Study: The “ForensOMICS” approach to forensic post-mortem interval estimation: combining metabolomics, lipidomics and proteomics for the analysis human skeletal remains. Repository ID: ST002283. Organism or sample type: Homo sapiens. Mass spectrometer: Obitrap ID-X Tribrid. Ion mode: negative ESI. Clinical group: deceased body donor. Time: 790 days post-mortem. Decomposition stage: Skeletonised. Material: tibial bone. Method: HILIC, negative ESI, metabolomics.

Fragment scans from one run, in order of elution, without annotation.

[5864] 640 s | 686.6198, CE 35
BEGIN PEAKS
132.0907, 29
354.1147, 29
508.3259, 58
640.4194, 92
686.6167, 100
END PEAKS

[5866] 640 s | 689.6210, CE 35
BEGIN PEAKS
98.9988, 33
105.0672, 34
110.8486, 39
169.8136, 35
179.8295, 38
309.2034, 35
433.4656, 39
462.2820, 49
553.3383, 73
643.3854, 100
END PEAKS

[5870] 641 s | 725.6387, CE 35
BEGIN PEAKS
87.0729, 81
98.8777, 86
127.9126, 83
204.7608, 91
379.7340, 100
END PEAKS

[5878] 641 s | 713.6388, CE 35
BEGIN PEAKS
186.8713, 85
272.0941, 97
294.9940, 91
406.4975, 87
581.8543, 98
599.2162, 100
END PEAKS

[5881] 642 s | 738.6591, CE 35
BEGIN PEAKS
91.9338, 14
101.9414, 14
145.8979, 24
178.9806, 21
197.1816, 21
233.7599, 27
249.1275, 25
434.5299, 26
485.6801, 31
578.2562, 31
663.9188, 24
692.6553, 100
END PEAKS

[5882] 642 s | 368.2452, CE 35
BEGIN PEAKS
61.0290, 33
67.0935, 29
89.1146, 34
117.1539, 37
224.0761, 88
244.7337, 37
296.0965, 71
299.8785, 37
324.0915, 100
END PEAKS

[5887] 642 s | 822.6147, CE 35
BEGIN PEAKS
89.9768, 40
100.9330, 100
110.9355, 40
115.9200, 49
132.8422, 45
152.1341, 51
158.9743, 99
202.0773, 59
210.8746, 57
224.9755, 65
247.9698, 62
514.1578, 73
586.7557, 82
587.2504, 83
593.3072, 69
695.0919, 74
759.5980, 91
771.1246, 87
END PEAKS

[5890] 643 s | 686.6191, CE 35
BEGIN PEAKS
118.9585, 35
152.1832, 35
288.8360, 44
344.6863, 34
366.8929, 41
426.1288, 39
449.6959, 38
508.3254, 100
522.9428, 39
583.6179, 39
601.0796, 37
629.5739, 41
640.4219, 90
END PEAKS

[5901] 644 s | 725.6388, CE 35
BEGIN PEAKS
164.1943, 77
175.9532, 81
348.2806, 100
377.9274, 86
582.9398, 82
616.4088, 86
END PEAKS

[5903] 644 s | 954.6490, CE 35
BEGIN PEAKS
168.0384, 5
189.1133, 4
254.1325, 5
257.7872, 5
263.7299, 5
505.4367, 5
776.5480, 10
777.5437, 44
819.5813, 23
909.6451, 100
END PEAKS

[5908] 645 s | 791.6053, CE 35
BEGIN PEAKS
94.8732, 9
106.0728, 9
117.9567, 10
150.1931, 12
189.9691, 13
194.9679, 13
225.8631, 15
447.9090, 17
627.5183, 47
648.5497, 18
655.5495, 89
699.5574, 22
745.4005, 20
745.6007, 100
END PEAKS

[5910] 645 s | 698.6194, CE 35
BEGIN PEAKS
82.0715, 65
126.8745, 71
164.9272, 100
169.9979, 70
202.0569, 63
235.8771, 69
266.8044, 67
279.9755, 68
319.0078, 63
336.3141, 88
499.7032, 75
698.6260, 87
END PEAKS

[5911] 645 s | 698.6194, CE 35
BEGIN PEAKS
97.0131, 79
141.1335, 83
194.0386, 77
248.2261, 82
256.2054, 77
379.6860, 89
542.3590, 100
END PEAKS

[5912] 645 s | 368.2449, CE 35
BEGIN PEAKS
63.0139, 33
138.1664, 29
224.0762, 58
258.8952, 30
290.9694, 38
296.0962, 81
324.0919, 100
END PEAKS

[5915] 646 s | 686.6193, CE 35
BEGIN PEAKS
84.9198, 63
88.8702, 50
112.9855, 44
311.1529, 49
348.1365, 58
403.6955, 49
462.2830, 49
508.3259, 100
607.6395, 54
640.4207, 68
END PEAKS

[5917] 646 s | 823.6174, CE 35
BEGIN PEAKS
114.9115, 7
213.1189, 8
219.1551, 7
263.1055, 8
441.4205, 9
563.3615, 9
759.5258, 15
777.5343, 100
END PEAKS

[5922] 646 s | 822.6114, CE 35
BEGIN PEAKS
107.1357, 54
111.1216, 55
145.0207, 70
271.0084, 87
278.2107, 91
300.2464, 100
313.7663, 87
328.7102, 99
345.6515, 93
365.8359, 94
628.6654, 97
END PEAKS

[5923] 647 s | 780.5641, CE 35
BEGIN PEAKS
125.1327, 28
174.9547, 34
245.2498, 30
264.0547, 35
300.3059, 34
304.9123, 100
331.9333, 34
353.3607, 33
427.8192, 32
640.9276, 32
END PEAKS

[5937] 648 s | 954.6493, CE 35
BEGIN PEAKS
202.7591, 4
410.3649, 4
542.5005, 4
545.8048, 4
566.1813, 5
761.4986, 4
777.5418, 34
819.5784, 17
891.6355, 5
909.6461, 100
END PEAKS

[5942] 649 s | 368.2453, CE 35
BEGIN PEAKS
77.0097, 35
205.1291, 36
224.0764, 61
296.0962, 64
324.0916, 100
END PEAKS

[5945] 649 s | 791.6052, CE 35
BEGIN PEAKS
101.8494, 6
101.8540, 5
128.8307, 8
185.0951, 9
185.1037, 9
246.1167, 8
431.3651, 11
627.5182, 33
655.5499, 100
745.4037, 13
745.5990, 80
END PEAKS

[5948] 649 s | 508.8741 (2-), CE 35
BEGIN PEAKS
146.9601, 4
173.4062, 33
173.4135, 4
174.9550, 51
304.9123, 100
372.9002, 11
END PEAKS

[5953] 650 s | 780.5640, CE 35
BEGIN PEAKS
94.1246, 33
111.9925, 38
123.9295, 42
130.1703, 53
135.9896, 46
177.8789, 62
298.0866, 72
304.8322, 69
304.9138, 100
668.1436, 72
731.9172, 77
END PEAKS

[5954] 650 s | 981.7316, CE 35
BEGIN PEAKS
112.9850, 39
115.0782, 10
128.1185, 12
135.8791, 12
281.2469, 98
299.2577, 30
407.1363, 15
454.7728, 17
580.2136, 17
803.1873, 19
913.7451, 100
931.6293, 21
935.6677, 75
971.2266, 18
975.1522, 19
END PEAKS

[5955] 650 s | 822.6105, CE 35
BEGIN PEAKS
89.0539, 44
95.0101, 39
128.1085, 51
149.0297, 58
185.9030, 68
205.2229, 71
216.1117, 72
291.0967, 88
317.8647, 79
353.8617, 100
END PEAKS

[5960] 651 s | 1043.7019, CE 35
BEGIN PEAKS
101.0465, 12
143.1154, 16
174.9552, 29
175.0071, 18
323.3469, 20
384.2122, 25
776.5479, 51
866.5968, 100
908.6422, 85
934.5292, 24
976.7178, 99
END PEAKS

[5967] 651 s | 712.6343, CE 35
BEGIN PEAKS
84.8988, 27
99.1343, 30
131.9400, 27
174.9554, 56
234.7642, 27
304.9148, 100
507.4148, 30
551.1292, 27
561.1920, 28
578.6924, 32
637.1038, 36
END PEAKS

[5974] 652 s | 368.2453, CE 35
BEGIN PEAKS
101.9072, 30
135.8428, 24
158.0884, 26
172.2037, 24
212.9720, 26
224.0764, 46
295.9281, 28
296.0955, 36
324.0912, 100
END PEAKS

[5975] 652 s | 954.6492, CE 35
BEGIN PEAKS
109.9135, 5
122.1285, 6
158.0029, 6
162.8282, 6
196.9577, 7
445.5305, 10
778.5418, 30
820.5814, 19
892.6277, 13
908.0496, 7
910.6446, 100
END PEAKS

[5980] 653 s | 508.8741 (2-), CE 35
BEGIN PEAKS
147.3078, 10
147.3185, 8
173.4003, 5
173.4096, 14
174.9550, 53
304.9123, 100
372.8992, 9
740.7934, 4
END PEAKS

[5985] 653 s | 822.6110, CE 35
BEGIN PEAKS
99.8723, 47
114.8531, 46
119.1586, 51
160.0083, 62
261.8774, 72
279.1818, 74
299.9568, 83
363.7048, 80
484.2771, 100
599.1652, 97
END PEAKS

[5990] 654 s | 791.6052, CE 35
BEGIN PEAKS
97.0522, 4
103.8963, 6
144.8598, 7
169.9663, 7
179.0593, 7
242.8058, 8
278.0283, 8
479.7420, 11
551.8478, 9
584.8652, 9
627.5181, 31
655.5494, 100
673.0397, 8
745.3984, 11
745.5998, 64
END PEAKS

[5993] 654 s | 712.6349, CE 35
BEGIN PEAKS
174.9566, 70
189.8802, 26
238.8114, 25
240.2172, 26
304.9147, 100
315.8198, 26
372.9027, 34
425.9011, 23
598.2137, 24
643.2876, 23
696.5628, 24
END PEAKS

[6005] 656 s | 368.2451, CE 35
BEGIN PEAKS
69.0149, 30
163.9473, 34
180.0605, 34
190.9674, 32
221.1192, 33
241.2046, 34
296.0962, 41
324.0915, 100
328.3425, 31
END PEAKS

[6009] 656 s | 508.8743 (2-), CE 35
BEGIN PEAKS
147.2985, 4
147.3063, 8
147.3165, 8
147.3258, 4
173.4027, 14
173.4118, 7
174.9549, 60
304.9121, 100
372.8991, 14
440.8877, 4
683.8737, 4
END PEAKS

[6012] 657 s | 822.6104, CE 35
BEGIN PEAKS
103.0205, 46
115.0370, 55
157.8217, 70
159.0137, 80
161.9943, 85
177.0855, 78
183.8446, 79
321.9613, 92
438.8369, 99
541.6735, 96
810.0381, 100
END PEAKS

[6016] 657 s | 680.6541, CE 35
BEGIN PEAKS
88.0977, 92
100.9872, 81
256.0392, 87
309.3301, 86
321.3825, 100
390.8952, 86
480.7027, 98
617.5934, 84
641.9466, 89
END PEAKS

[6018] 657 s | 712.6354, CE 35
BEGIN PEAKS
102.9566, 100
243.8217, 86
316.7533, 77
349.7731, 89
387.6783, 93
391.3325, 100
469.4297, 86
511.8551, 89
593.7982, 100
598.9059, 96
622.3412, 92
END PEAKS

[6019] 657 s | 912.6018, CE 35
BEGIN PEAKS
347.4167, 4
394.8389, 4
759.5247, 5
776.5466, 24
866.5968, 100
END PEAKS

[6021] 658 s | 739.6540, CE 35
BEGIN PEAKS
148.9810, 67
218.9991, 85
225.9644, 76
363.1984, 87
508.0010, 100
517.1887, 99
580.4146, 86
END PEAKS

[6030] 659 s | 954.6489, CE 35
BEGIN PEAKS
142.0701, 5
176.1198, 6
214.8901, 6
224.0528, 7
325.8086, 7
333.0123, 8
376.0316, 7
405.7057, 7
463.9966, 7
777.5413, 9
778.5464, 29
820.5802, 18
910.6459, 100
END PEAKS

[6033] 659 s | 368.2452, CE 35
BEGIN PEAKS
61.9206, 48
127.1673, 41
160.1852, 45
199.0445, 59
200.0979, 42
296.0975, 100
324.0910, 100
342.1210, 42
342.3860, 50
END PEAKS

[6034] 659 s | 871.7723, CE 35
BEGIN PEAKS
91.0843, 14
104.0506, 17
110.9751, 23
119.0306, 18
137.9298, 23
171.2214, 26
262.2806, 28
281.2481, 32
307.2627, 60
332.6508, 27
417.2439, 28
683.9112, 30
694.4526, 31
871.7714, 100
END PEAKS

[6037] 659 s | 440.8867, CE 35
BEGIN PEAKS
146.9605, 25
174.9552, 100
304.9126, 88
END PEAKS

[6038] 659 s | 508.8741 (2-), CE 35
BEGIN PEAKS
173.4022, 27
173.4116, 15
174.9550, 48
304.9122, 100
304.9322, 5
372.8996, 15
440.8869, 4
END PEAKS

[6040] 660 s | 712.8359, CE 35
BEGIN PEAKS
90.9476, 13
141.1260, 13
174.9564, 62
282.8800, 11
304.9146, 100
372.9042, 15
527.1295, 13
END PEAKS

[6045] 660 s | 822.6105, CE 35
BEGIN PEAKS
101.8652, 47
116.9907, 50
141.0711, 66
153.0304, 57
183.1160, 66
217.0406, 68
276.0499, 96
289.9636, 77
338.8411, 84
374.7366, 91
430.4980, 75
564.7925, 100
573.3201, 91
END PEAKS

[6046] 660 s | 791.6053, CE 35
BEGIN PEAKS
102.1346, 8
108.8432, 9
121.0726, 7
121.8528, 8
125.8531, 7
126.9593, 8
164.9410, 10
210.1806, 11
217.2036, 11
257.1307, 10
343.0493, 12
428.9718, 11
524.4088, 12
564.2803, 11
627.5185, 46
655.5500, 100
745.6011, 93
END PEAKS

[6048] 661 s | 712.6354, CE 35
BEGIN PEAKS
135.1556, 19
153.8530, 18
157.1218, 21
174.9564, 81
267.7798, 19
304.9147, 100
327.1944, 20
338.0888, 22
348.7987, 20
354.0044, 17
396.0712, 19
416.9194, 18
440.8896, 29
END PEAKS

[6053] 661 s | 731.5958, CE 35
BEGIN PEAKS
461.3077, 100
462.2866, 6
463.2893, 9
553.3395, 11
595.3873, 7
685.4396, 13
731.6015, 61
END PEAKS

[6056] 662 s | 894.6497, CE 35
BEGIN PEAKS
139.1699, 59
208.1032, 76
239.0179, 71
285.1204, 77
304.8535, 72
377.2959, 92
634.7632, 82
739.2236, 100
END PEAKS
